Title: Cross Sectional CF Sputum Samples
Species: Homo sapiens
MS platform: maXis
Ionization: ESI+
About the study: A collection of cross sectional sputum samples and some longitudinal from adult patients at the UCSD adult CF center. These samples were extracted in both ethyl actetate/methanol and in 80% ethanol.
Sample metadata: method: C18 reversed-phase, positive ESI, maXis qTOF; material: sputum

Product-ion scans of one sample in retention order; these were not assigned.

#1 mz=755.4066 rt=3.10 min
755.4023[1000];296.2139[391]
527.3018[271];526.2977[249]
230.1139[237];515.2422[220]
296.7144[207];203.1053[172]
457.2438[168];327.2004[159]
413.2097[146];343.1960[139]
753.3282[123];510.2706[121]
488.1563[117];509.2693[117]
739.3605[117];751.3511[112]

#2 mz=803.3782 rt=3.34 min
668.2877[1000];415.2541[873]
803.3737[612];686.2966[480]
559.3060[354];640.2914[332]
472.2755[323];555.2029[272]
650.2716[259];442.2278[243]
424.2195[242];573.2136[239]
669.2864[235];242.1109[208]
371.1183[197];785.3631[191]
389.1303[190];687.2983[187]

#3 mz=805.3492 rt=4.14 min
805.3462[1000];143.1179[105]
326.2048[103];437.2466[89]
229.1564[86];619.2707[83]
552.2693[73];369.1355[71]
475.2524[68];697.2762[66]
371.2131[64];183.1514[62]
343.1467[62];285.1519[61]
565.2704[60];445.2444[60]
302.1436[58];458.5086[57]

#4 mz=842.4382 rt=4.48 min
187.1068[1000];759.8958[276]
188.1118[257];401.2427[220]
836.1700[201];122.9363[180]
245.1511[180];511.2808[180]
357.2143[178];215.1357[168]
159.0742[166];342.2074[164]
320.1336[159];441.2313[159]
602.2540[156];748.7702[156]
288.2058[154];130.0815[152]

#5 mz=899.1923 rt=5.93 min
229.1539[1000];681.3594[182]
698.4103[180];110.0738[144]
175.1172[142];242.1385[142]
136.0757[140];714.3782[140]
230.1603[138];301.1189[138]
576.9963[138];487.7534[133]
584.3349[133];215.1456[131]
325.0182[131];135.0054[129]
217.0802[129];755.4166[125]

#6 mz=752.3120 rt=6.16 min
437.1924[1000];438.1965[223]
439.2045[122];136.0769[69]
337.1035[55];338.1023[50]
233.1626[47];86.0979[44]
215.1365[43];453.1692[42]
390.4652[41];484.2686[40]
209.9951[38];249.1769[37]
345.2158[37];441.2228[37]
214.0474[36];240.3011[36]

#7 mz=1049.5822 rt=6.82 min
522.3556[1000];524.2956[822]
525.2983[227];523.3594[201]
496.3321[156];420.2577[149]
184.0738[131];524.3535[130]
104.1094[119];497.3374[116]
524.4086[114];1047.5697[110]
522.4100[105];518.3177[93]
506.2837[92];1013.5705[92]
544.3239[85];295.0234[73]

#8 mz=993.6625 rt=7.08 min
530.3583[1000];531.3598[309]
104.1060[218];471.2877[159]
508.3764[143];545.3348[102]
120.0833[101];405.0905[98]
486.2938[93];510.3732[92]
401.1392[90];614.3738[90]
533.3477[84];321.1516[82]
769.3406[82];528.3015[80]
533.4007[80];473.2773[78]

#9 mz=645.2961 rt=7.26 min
465.2360[1000];645.2921[329]
286.9922[311];466.2381[283]
288.9939[234];304.9965[150]
467.2306[137];526.2933[137]
124.9458[121];291.7377[119]
102.9859[117];288.0034[115]
322.0858[112];276.1298[110]
275.8094[108];230.9884[106]
341.9293[102];397.0490[101]

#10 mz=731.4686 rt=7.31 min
184.0737[1000];383.2702[301]
87.0551[234];382.2687[232]
592.2593[220];268.2315[211]
468.3583[190];185.0753[180]
269.2486[153];95.0494[146]
337.1017[144];467.3567[141]
154.0279[132];273.0761[130]
382.3183[125];496.3529[125]
214.1203[113];483.2459[113]

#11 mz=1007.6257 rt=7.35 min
482.3226[1000];526.2874[642]
483.3259[450];527.2886[297]
341.3091[274];524.3685[267]
464.3123[265];184.0742[169]
342.3110[116];465.3178[109]
465.2364[104];504.3056[102]
505.1058[96];484.3318[91]
371.1332[88];544.2471[88]
400.1287[83];485.7750[83]

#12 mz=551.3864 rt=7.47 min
184.0727[1000];367.3163[189]
125.0015[104];491.2492[92]
146.9802[85];186.0829[74]
129.0179[68];202.1591[64]
489.2811[61];343.3124[60]
361.0233[57];293.2883[56]
207.9977[53];337.2107[53]
350.0598[52];123.1147[51]
149.1329[51];305.2719[51]

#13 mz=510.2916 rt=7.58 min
449.2393[1000];167.9802[602]
450.2464[437];510.2931[381]
367.3178[273];184.0707[193]
124.9363[184];451.2333[161]
467.2458[147];295.1528[131]
133.0867[126];167.9394[124]
192.9616[120];265.0901[112]
187.9795[108];336.8714[106]
80.0242[104];168.0038[104]

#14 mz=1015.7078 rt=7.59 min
550.3859[1000];551.3931[372]
546.3500[248];548.3051[131]
488.3071[126];510.2866[122]
572.3682[110];552.4880[107]
548.3677[104];245.1166[101]
487.2699[99];184.0740[98]
547.9091[98];449.2298[96]
550.4511[93];104.1104[89]
553.3830[89];446.2685[84]

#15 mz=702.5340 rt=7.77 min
184.0723[1000];561.2933[172]
337.2656[165];133.0913[162]
437.3146[158];339.2805[153]
210.1506[151];359.0733[151]
361.9532[147];556.0966[147]
286.9123[144];104.1066[142]
388.1195[142];231.1302[140]
340.2915[140];244.2367[138]
337.8865[138];557.2668[138]

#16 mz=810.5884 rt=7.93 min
184.0740[1000];207.9979[306]
138.0584[107];120.0027[100]
86.0961[95];89.8924[95]
777.9885[95];204.0887[93]
120.9693[92];125.0035[92]
337.2768[92];356.4078[92]
222.8555[87];339.2950[87]
441.2856[87];210.0009[85]
338.2705[85];292.1146[84]

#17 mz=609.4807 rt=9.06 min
327.2250[1000];328.2328[265]
553.3466[228];553.3784[228]
283.2574[217];121.0984[184]
155.1772[145];425.3793[134]
226.9516[119];104.1085[115]
184.0917[113];415.0454[113]
230.0708[111];262.2466[111]
117.0895[109];524.2080[109]
211.8139[108];351.1545[108]

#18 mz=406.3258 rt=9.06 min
196.1111[1000];119.0848[314]
124.0895[185];191.9883[185]
91.0559[165];150.0984[165]
246.0265[156];210.1263[153]
297.1509[153];134.0955[151]
197.1234[128];125.8852[104]
264.2721[104];360.3290[104]
178.1181[91];55.9218[89]
262.2498[86];363.2140[81]

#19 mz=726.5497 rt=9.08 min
184.0715[1000];339.2883[625]
361.2716[550];542.4858[308]
667.4880[298];666.4807[261]
363.2841[242];186.0830[240]
364.2635[228];587.5457[224]
337.2684[212];589.5622[198]
81.0752[196];216.2373[187]
415.1958[172];111.1189[170]
146.9800[161];170.1261[161]

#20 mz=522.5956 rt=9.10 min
522.5960[1000];270.3138[158]
184.0726[95];87.9747[93]
260.9573[86];98.9867[85]
270.9745[84];140.0745[79]
185.0775[79];337.0980[74]
515.7812[74];501.5957[71]
510.5025[71];272.2882[70]
276.9595[68];458.8156[67]
415.7910[66];125.1013[63]

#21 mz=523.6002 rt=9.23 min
523.5949[1000];350.3756[837]
270.3129[280];369.3990[242]
351.3809[203];382.3340[161]
162.0542[154];470.3071[152]
297.7409[147];350.2539[142]
153.0376[140];89.0614[133]
401.7370[130];454.3940[121]
261.9121[119];381.3358[117]
520.6054[117];210.2259[114]

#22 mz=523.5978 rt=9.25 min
523.6003[1000];350.3764[639]
368.3836[472];504.3825[392]
448.3462[231];351.3813[202]
133.0892[196];160.9175[191]
266.0430[170];162.0871[162]
155.0150[159];504.3512[159]
391.2320[156];125.0192[151]
245.9705[148];400.9007[148]
104.1065[146];215.9335[141]

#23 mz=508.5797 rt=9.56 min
508.5741[1000];184.8864[169]
133.0822[156];174.0690[140]
254.2509[134];147.0141[131]
190.0979[129];200.8781[129]
268.0959[127];139.0552[125]
200.8556[125];151.0131[122]
224.0146[122];104.8827[116]
229.0136[116];282.2813[114]
257.1499[111];312.2722[111]

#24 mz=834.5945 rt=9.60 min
492.4728[1000];264.2682[557]
184.0730[352];236.2378[320]
493.4804[311];474.4695[224]
475.4712[115];816.5941[115]
265.2705[114];120.9671[100]
282.2796[99];774.5074[97]
768.5853[94];462.4530[92]
494.4706[92];81.0787[89]
492.5632[89];832.5834[89]

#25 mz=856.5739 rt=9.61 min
184.0709[1000];856.5784[625]
577.5139[264];721.9741[203]
235.1553[200];672.5350[182]
185.0693[174];797.5513[174]
173.1496[161];792.5722[161]
805.5302[161];224.0292[159]
146.9815[156];700.4190[154]
499.1411[151];208.0208[146]
344.7655[144];853.6839[144]

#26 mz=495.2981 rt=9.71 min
495.2976[1000];493.5441[69]
363.2075[56];413.2648[56]
305.1259[53];171.0657[51]
184.8906[51];162.0590[50]
167.9883[48];478.4893[45]
256.0955[43];394.9517[42]
309.0973[42];250.0680[41]
254.2474[41];239.1467[39]
185.9030[37];189.1806[37]

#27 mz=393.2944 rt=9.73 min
149.0239[1000];150.0276[139]
184.8898[108];217.0826[92]
172.0812[87];132.0955[83]
121.0274[80];167.0347[78]
393.2932[67];191.0911[59]
109.0955[58];122.0297[58]
266.2857[54];391.2036[53]
165.0512[49];279.1335[49]
337.1011[35];150.9152[31]

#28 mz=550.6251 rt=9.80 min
550.6257[1000];133.0847[166]
184.8868[158];548.4153[158]
210.1280[156];89.0587[150]
270.8766[150];282.8163[146]
191.8976[144];530.4023[144]
90.9720[132];137.0583[132]
177.1103[128];178.1104[126]
394.3981[122];287.0038[118]
208.0899[116];247.1631[116]

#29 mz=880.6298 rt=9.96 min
556.5223[1000];538.5198[492]
184.0727[402];539.5291[314]
557.5323[203];267.8649[162]
283.0333[162];284.2855[153]
604.5431[151];603.5457[147]
725.5466[147];318.3684[140]
282.2746[138];603.6013[138]
502.7762[135];264.2625[131]
472.8883[129];540.5269[129]

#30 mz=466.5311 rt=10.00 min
466.5309[1000];139.0769[241]
184.8880[211];137.0557[168]
277.1478[141];347.3315[136]
205.0922[132];403.1400[132]
185.8922[130];317.1491[124]
242.2834[122];391.3808[122]
127.0812[119];389.3698[117]
239.9559[115];70.9656[113]
216.9216[111];276.2814[111]

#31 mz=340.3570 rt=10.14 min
340.3544[1000];88.0778[241]
200.1381[156];158.0706[128]
284.2858[125];240.0889[115]
255.1300[115];164.9877[113]
105.0335[107];185.1236[107]
273.1618[103];269.3072[99]
268.2944[95];252.1540[91]
212.2310[89];130.1201[86]
222.0937[86];326.1445[86]

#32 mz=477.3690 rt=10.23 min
242.2856[1000];256.2615[911]
417.8255[486];228.2326[397]
240.2465[380];135.0090[374]
214.9857[374];172.1733[352]
474.0057[335];176.0659[330]
197.0820[330];128.1056[324]
80.9488[313];210.7917[307]
475.2140[307];276.0216[302]
87.9787[296];95.0536[296]

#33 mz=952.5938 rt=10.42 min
884.6086[1000];885.6007[562]
906.5944[215];886.6301[175]
177.1171[160];580.1622[139]
141.1661[135];520.5310[130]
396.7169[124];520.5043[118]
325.2048[114];345.8078[114]
131.0357[112];889.1987[109]
682.6838[107];704.5463[99]
104.9929[97];884.7643[97]

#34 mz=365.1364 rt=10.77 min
226.0935[1000];112.1145[952]
80.9500[919];241.1065[887]
243.0984[855];198.1859[823]
163.0479[791];300.0574[791]
213.9809[774];138.9042[758]
162.0417[758];300.2675[758]
345.6931[742];158.9622[709]
162.0189[709];90.9777[677]
172.0869[677];349.3135[661]

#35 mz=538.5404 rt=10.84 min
282.2780[1000];380.3375[419]
281.2933[266];172.0801[242]
283.2766[238];299.3098[179]
322.3497[174];471.3449[168]
536.6047[138];477.4064[116]
132.0999[115];279.0667[115]
109.0967[113];196.0385[112]
110.0692[110];184.8877[110]
381.3286[107];130.0879[106]

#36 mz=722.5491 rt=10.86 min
722.5509[1000];200.1262[102]
184.0745[95];559.5185[75]
451.2751[69];431.1254[67]
164.0066[64];189.0547[64]
302.8798[64];135.0060[62]
124.0848[60];314.8659[59]
376.0157[59];170.1931[57]
97.0774[56];203.1805[56]
262.1688[56];674.6232[56]

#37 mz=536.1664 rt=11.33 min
299.0607[1000];282.2779[917]
300.0639[302];225.0449[273]
301.0609[231];150.0426[212]
167.0564[204];207.0388[192]
360.0294[190];281.0583[186]
281.2896[186];282.0504[184]
415.0784[184];299.3018[180]
239.0941[173];503.0914[165]
283.2913[161];254.8285[143]

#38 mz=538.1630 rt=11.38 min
282.2780[1000];262.2544[446]
299.0630[363];536.6104[316]
283.2817[300];239.0938[284]
280.2578[236];281.0489[229]
415.0353[199];149.0463[198]
147.0672[194];299.3034[175]
300.0636[168];301.0648[168]
167.0593[166];520.5890[139]
45.0105[136];148.9827[130]

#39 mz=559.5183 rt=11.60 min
559.5188[1000];226.9516[416]
216.9272[249];158.9646[246]
210.0507[210];206.8964[176]
199.1696[159];150.9355[150]
80.9504[145];90.9893[145]
253.9603[145];312.8885[145]
316.2344[145];162.0555[142]
162.9974[142];258.9199[142]
190.0219[140];389.9995[138]

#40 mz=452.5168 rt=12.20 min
452.5166[1000];186.1225[144]
216.9156[134];138.9073[115]
193.1300[108];407.2333[107]
90.9793[105];312.1945[103]
142.9782[102];161.1038[100]
259.1329[97];238.1087[95]
125.1167[92];226.1464[92]
140.9272[90];287.7545[89]
189.1122[87];191.0691[87]

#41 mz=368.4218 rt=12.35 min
368.4208[1000];324.3260[244]
325.3303[215];131.0812[165]
109.1000[148];147.0120[143]
187.1279[143];147.1229[141]
250.1568[120];311.2058[117]
301.1432[111];107.9671[109]
125.0949[109];222.1235[104]
341.0592[104];366.4078[100]
176.0711[98];308.1240[94]

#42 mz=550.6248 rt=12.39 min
550.6263[1000];508.5471[295]
282.3132[146];548.5721[130]
311.1175[126];283.3260[122]
171.0269[120];500.4031[120]
209.1778[117];187.0324[115]
295.3102[115];509.5580[115]
193.1219[113];80.9481[110]
90.9801[110];226.9396[110]
124.0850[108];144.0787[106]

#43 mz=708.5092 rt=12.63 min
551.3306[1000];663.4531[896]
607.3906[729];608.3942[542]
664.4585[407];552.3303[390]
495.2635[306];553.3267[137]
609.3939[134];260.9446[123]
665.4713[103];439.2080[97]
341.3783[96];663.5493[93]
158.9616[92];420.8286[92]
643.5380[92];363.6956[91]

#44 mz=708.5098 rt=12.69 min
551.3262[1000];607.3877[996]
663.4531[889];608.3906[762]
495.2654[627];664.4559[489]
552.3302[228];609.3916[216]
496.2677[206];439.1982[156]
665.4526[125];218.9405[77]
216.9221[75];440.2013[72]
120.9888[65];687.4391[64]
495.1734[62];303.0495[57]

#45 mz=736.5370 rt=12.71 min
184.0726[1000];226.9498[336]
607.3856[188];190.0236[175]
216.9215[159];362.9243[159]
217.1411[148];619.5477[146]
254.8182[144];663.4631[142]
699.0092[142];310.8367[139]
333.9078[139];540.1287[137]
647.5916[133];510.7813[126]
86.0941[124];87.9764[124]
